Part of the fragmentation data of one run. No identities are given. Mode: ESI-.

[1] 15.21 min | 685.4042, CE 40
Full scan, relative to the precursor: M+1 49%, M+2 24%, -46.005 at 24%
```
[78.960, 4]
[88.952, 3]
[152.997, 3]
[210.957, 5]
[302.289, 10]
[346.044, 3]
[363.104, 5]
[363.150, 35]
[365.129, 8]
[381.160, 100]
[423.118, 8]
[441.129, 4]
[459.138, 5]
[530.396, 3]
[625.382, 59]
```

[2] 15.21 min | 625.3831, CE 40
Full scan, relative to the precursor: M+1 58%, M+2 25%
```
[78.959, 1]
[152.997, 1]
[210.957, 6]
[212.935, 2]
[347.116, 2]
[363.150, 34]
[365.128, 7]
[381.160, 100]
[609.351, 2]
[625.383, 21]
```

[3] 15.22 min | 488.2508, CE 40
```
[57.034, 11]
[130.017, 60]
[131.014, 56]
[165.995, 11]
[172.938, 11]
[282.773, 12]
[291.912, 12]
[302.283, 29]
[356.231, 28]
[357.227, 33]
[444.244, 38]
[488.251, 100]
```

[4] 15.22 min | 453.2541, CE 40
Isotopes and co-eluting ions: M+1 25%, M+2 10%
```
[59.014, 100]
[96.960, 6]
[100.041, 4]
[102.067, 4]
[117.103, 3]
[149.010, 5]
[211.230, 5]
[282.043, 4]
[286.923, 4]
[303.183, 7]
[393.235, 23]
```

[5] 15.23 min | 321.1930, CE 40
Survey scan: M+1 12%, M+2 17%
```
[74.991, 5]
[76.970, 40]
[94.981, 6]
[132.013, 3]
[142.925, 4]
[150.990, 9]
[271.258, 3]
[287.150, 8]
[291.854, 3]
[303.183, 42]
[305.163, 8]
[321.193, 100]
```

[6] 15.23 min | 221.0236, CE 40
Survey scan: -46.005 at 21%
```
[74.108, 2]
[87.007, 5]
[87.862, 2]
[89.003, 14]
[177.019, 4]
[203.013, 2]
[221.024, 100]
```

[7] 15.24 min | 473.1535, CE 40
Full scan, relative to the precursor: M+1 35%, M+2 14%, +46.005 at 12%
```
[93.113, 8]
[129.903, 7]
[228.930, 23]
[277.956, 8]
[423.115, 13]
[441.129, 8]
[455.141, 13]
[473.152, 100]
```

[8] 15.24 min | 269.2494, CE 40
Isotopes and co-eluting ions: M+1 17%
```
[269.162, 1]
[269.249, 100]
[269.303, 1]
[269.318, 1]
```

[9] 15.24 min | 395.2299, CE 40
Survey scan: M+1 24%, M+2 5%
```
[59.014, 100]
[64.996, 2]
[98.890, 2]
[149.010, 3]
[151.007, 3]
[164.907, 2]
[235.134, 2]
[302.301, 6]
[303.182, 4]
[335.210, 7]
[358.184, 3]
[395.232, 10]
```

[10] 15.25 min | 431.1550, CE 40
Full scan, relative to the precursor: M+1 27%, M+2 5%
```
[66.917, 7]
[99.926, 8]
[116.929, 100]
[142.926, 77]
[160.936, 83]
[206.903, 9]
[302.295, 12]
[320.235, 8]
[343.140, 28]
[387.148, 31]
[431.153, 45]
```

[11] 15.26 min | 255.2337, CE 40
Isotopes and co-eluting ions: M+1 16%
```
[255.150, 1]
[255.234, 100]
[255.285, 1]
[255.299, 1]
```

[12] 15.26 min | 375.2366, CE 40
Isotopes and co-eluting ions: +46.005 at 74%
```
[129.021, 7]
[130.018, 16]
[131.014, 100]
[238.905, 5]
[277.201, 5]
[280.945, 5]
```

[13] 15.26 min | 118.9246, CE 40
```
[99.926, 2]
[101.924, 3]
[105.066, 1]
[118.925, 100]
```

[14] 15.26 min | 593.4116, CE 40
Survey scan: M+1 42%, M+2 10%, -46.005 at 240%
```
[51.793, 14]
[85.782, 16]
[87.954, 19]
[244.937, 16]
[290.490, 17]
[302.298, 100]
```

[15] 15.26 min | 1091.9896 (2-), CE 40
```
[156.918, 8]
[184.055, 8]
[204.209, 8]
[235.621, 9]
[254.728, 9]
[290.089, 43]
[302.290, 19]
[351.822, 8]
[510.920, 9]
[846.431, 9]
[1091.988, 100]
[1892.828, 11]
[1893.834, 10]
```

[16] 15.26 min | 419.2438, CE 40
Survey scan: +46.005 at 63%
```
[78.959, 43]
[80.964, 30]
[127.130, 26]
[129.906, 27]
[131.015, 50]
[175.022, 65]
[283.264, 100]
[293.795, 27]
[302.296, 83]
[305.883, 26]
[401.235, 31]
```

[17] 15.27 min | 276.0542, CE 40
```
[130.018, 100]
[131.015, 94]
[144.034, 64]
[145.030, 29]
[232.047, 38]
[276.056, 57]
```

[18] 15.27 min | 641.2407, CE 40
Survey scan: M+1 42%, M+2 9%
```
[78.959, 88]
[139.908, 7]
[150.981, 7]
[152.996, 7]
[155.904, 11]
[169.918, 6]
[171.898, 4]
[211.930, 6]
[215.925, 5]
[227.925, 7]
[245.936, 5]
[284.267, 4]
[302.303, 6]
[314.956, 6]
[365.150, 5]
[395.177, 7]
[396.177, 10]
[397.174, 13]
[438.153, 6]
[494.184, 8]
[522.293, 4]
[581.219, 100]
```

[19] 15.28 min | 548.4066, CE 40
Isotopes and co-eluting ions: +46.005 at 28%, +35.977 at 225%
```
[60.935, 3]
[78.959, 3]
[134.994, 5]
[136.974, 2]
[152.996, 4]
[160.842, 2]
[161.010, 2]
[171.166, 2]
[220.041, 2]
[282.913, 2]
[287.151, 4]
[288.156, 3]
[303.182, 29]
[304.184, 29]
[321.191, 2]
[322.196, 2]
[410.489, 2]
[532.377, 3]
[548.407, 100]
```

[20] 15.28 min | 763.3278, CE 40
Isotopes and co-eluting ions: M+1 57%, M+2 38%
```
[78.959, 12]
[139.018, 9]
[148.999, 10]
[274.882, 100]
[302.281, 46]
[366.028, 11]
[501.093, 23]
[519.102, 22]
[761.488, 10]
```

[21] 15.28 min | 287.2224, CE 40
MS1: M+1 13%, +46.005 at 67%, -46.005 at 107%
```
[80.960, 89]
[121.900, 94]
[285.236, 100]
```

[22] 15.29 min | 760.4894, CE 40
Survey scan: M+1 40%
```
[78.959, 63]
[199.008, 29]
[253.217, 52]
[255.234, 73]
[327.232, 100]
[371.201, 28]
[386.109, 29]
```

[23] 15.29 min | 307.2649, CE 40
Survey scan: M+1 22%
```
[307.156, 1]
[307.265, 100]
[307.332, 1]
[307.350, 2]
```

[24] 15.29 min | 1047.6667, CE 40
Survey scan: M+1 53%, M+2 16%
```
[78.959, 62]
[81.063, 3]
[96.970, 5]
[116.077, 3]
[152.996, 100]
[189.049, 3]
[209.128, 3]
[217.934, 3]
[334.678, 3]
[437.268, 37]
[502.689, 3]
[524.300, 62]
```

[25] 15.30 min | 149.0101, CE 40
```
[74.991, 18]
[80.962, 14]
[130.017, 14]
[149.010, 100]
```

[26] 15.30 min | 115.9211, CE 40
```
[99.926, 39]
[100.926, 1]
[115.921, 100]
```

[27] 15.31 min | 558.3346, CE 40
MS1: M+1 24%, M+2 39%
```
[78.959, 21]
[80.966, 13]
[103.968, 10]
[143.025, 9]
[283.265, 100]
[302.309, 11]
[508.345, 67]
```

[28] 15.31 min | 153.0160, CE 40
```
[78.959, 98]
[89.003, 3]
[96.970, 10]
[109.065, 3]
[133.010, 100]
[134.009, 4]
[153.016, 19]
```

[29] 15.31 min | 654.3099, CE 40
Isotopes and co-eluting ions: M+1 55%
```
[100.934, 8]
[115.921, 100]
[130.945, 53]
[149.120, 6]
[302.275, 11]
[302.315, 11]
[409.191, 7]
[592.195, 6]
```

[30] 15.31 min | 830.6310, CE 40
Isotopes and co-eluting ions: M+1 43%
```
[78.959, 46]
[144.855, 26]
[281.250, 41]
[283.266, 100]
[307.265, 93]
[508.340, 97]
[811.887, 32]
```

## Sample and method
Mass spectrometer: Thermo Q Exactive HF hybrid Orbitrap
Sample: run type: pooled QC; material: Brain cortex; chromatography: Reversed phase; Thermo Hypersil GOLD aQ (100 x 2.1mm,1.9um)
Study: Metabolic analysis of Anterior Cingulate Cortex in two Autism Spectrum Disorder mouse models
